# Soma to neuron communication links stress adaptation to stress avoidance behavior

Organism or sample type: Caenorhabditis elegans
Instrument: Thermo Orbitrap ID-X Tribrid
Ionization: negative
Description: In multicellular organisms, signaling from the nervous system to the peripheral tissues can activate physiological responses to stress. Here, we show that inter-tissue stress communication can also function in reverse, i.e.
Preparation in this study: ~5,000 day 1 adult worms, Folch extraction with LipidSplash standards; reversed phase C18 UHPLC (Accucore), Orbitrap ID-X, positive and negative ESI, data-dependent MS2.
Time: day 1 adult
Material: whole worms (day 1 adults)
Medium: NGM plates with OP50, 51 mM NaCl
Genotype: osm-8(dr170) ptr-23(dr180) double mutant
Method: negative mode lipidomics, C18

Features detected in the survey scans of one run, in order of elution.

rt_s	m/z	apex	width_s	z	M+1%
1582	480.985	1.8e5	6	-	-
1582	839.029	1.7e5	5	-	-
1582	398.982	1.5e5	6	-	-
1582	407.192	1.3e5	9	1	21
1582	316.979	1.3e5	6	-	-
1582	299.006	1.3e5	6	-	-
1582	391.197	1.2e5	8	-	-
1582	567.006	1.1e5	6	-	-
1582	447.223	1.0e5	8	-	-
1582	485.003	9.9e4	5	-	-
1582	461.239	9.4e4	9	1	24
1582	435.223	9.0e4	8	-	-
1582	403.021	8.9e4	7	-	-
1582	350.161	8.7e4	11	1	27
1582	403.000	8.4e4	6	-	-
1582	415.234	8.2e4	10	-	-
1582	449.239	8.0e4	6	-	-
1582	433.244	7.7e4	7	-	-
1582	562.988	7.6e4	6	-	-
1582	321.018	7.5e4	6	-	-
1582	465.234	7.4e4	8	-	-
1582	453.234	6.9e4	7	-	-
1582	395.192	6.7e4	8	-	-
1582	481.229	6.7e4	7	-	-
1582	493.265	6.6e4	8	-	-
1582	445.244	6.5e4	10	-	-
1582	363.202	6.4e4	10	-	-
1582	477.270	6.4e4	8	-	-
1582	400.977	6.2e4	5	-	-
1582	421.208	6.1e4	8	-	-
1582	405.213	6.1e4	9	-	-
1582	489.270	6.1e4	8	-	-
1582	463.012	6.1e4	6	-	-
1582	505.265	6.0e4	8	-	-
1582	509.260	5.9e4	6	-	-
1582	649.009	5.9e4	6	-	-
1582	297.095	5.6e4	6	-	-
1582	319.002	5.5e4	8	-	-
1582	491.250	5.4e4	8	-	-
1582	318.974	5.2e4	6	-	-
1582	523.276	5.1e4	6	-	-
1582	563.986	4.8e4	5	-	-
1582	437.239	4.8e4	6	-	-
1582	443.192	4.7e4	6	-	-
1582	608.993	4.5e4	6	-	-
1582	535.276	4.5e4	8	-	-
1582	487.255	4.5e4	8	-	-
1582	283.029	4.4e4	6	-	-
1582	482.980	4.4e4	5	-	-
1582	417.037	4.3e4	7	-	-
1582	417.249	4.3e4	10	-	-
1582	320.997	4.2e4	6	-	-
1582	503.250	4.0e4	10	-	-
1582	517.265	3.9e4	11	-	-
1582	311.150	3.9e4	11	-	-
1582	772.999	3.9e4	5	-	-
1583	593.020	3.1e5	7	1	15
1583	675.023	2.6e5	7	-	-
1583	757.026	2.4e5	7	1	23
1583	511.017	1.2e5	7	-	-
1583	799.014	1.1e5	5	1	32
1583	379.197	9.7e4	8	-	-
1583	519.281	5.1e4	11	-	-
1583	539.271	4.7e4	9	-	-
1583	521.260	4.7e4	9	-	-
1583	451.218	4.5e4	10	-	-
1583	547.312	4.1e4	10	-	-
1583	299.081	4.0e4	12	-	-
1583	432.232	3.9e4	8	-	-
1586	528.957	9.1e4	8	-	-
1586	427.019	8.2e4	9	-	-
1586	610.960	5.8e4	8	-	-
1586	574.994	4.0e4	8	-	-
1587	364.951	1.9e5	9	-	-
1587	446.954	1.2e5	8	-	-
1587	345.015	9.5e4	9	-	-
1587	509.022	5.4e4	10	-	-
1587	492.990	4.4e4	6	-	-
1587	305.059	4.3e4	9	-	-
1588	410.987	5.1e4	6	-	-
1588	424.879	4.3e4	5	-	-
1588	342.876	5.9e4	5	-	-
1589	260.873	9.5e4	5	-	-
1589	276.875	8.6e4	4	-	-
1589	282.948	3.0e5	8	-	-
1590	272.883	5.4e4	6	-	-
1590	254.865	3.9e4	7	-	-
1590	256.866	4.9e4	12	-	-
1591	358.946	4.2e4	9	-	-
1592	365.031	5.2e4	13	-	-
1592	447.035	4.5e4	7	-	-
1593	283.029	9.5e4	19	-	-
1597	288.031	4.7e4	30	-	-
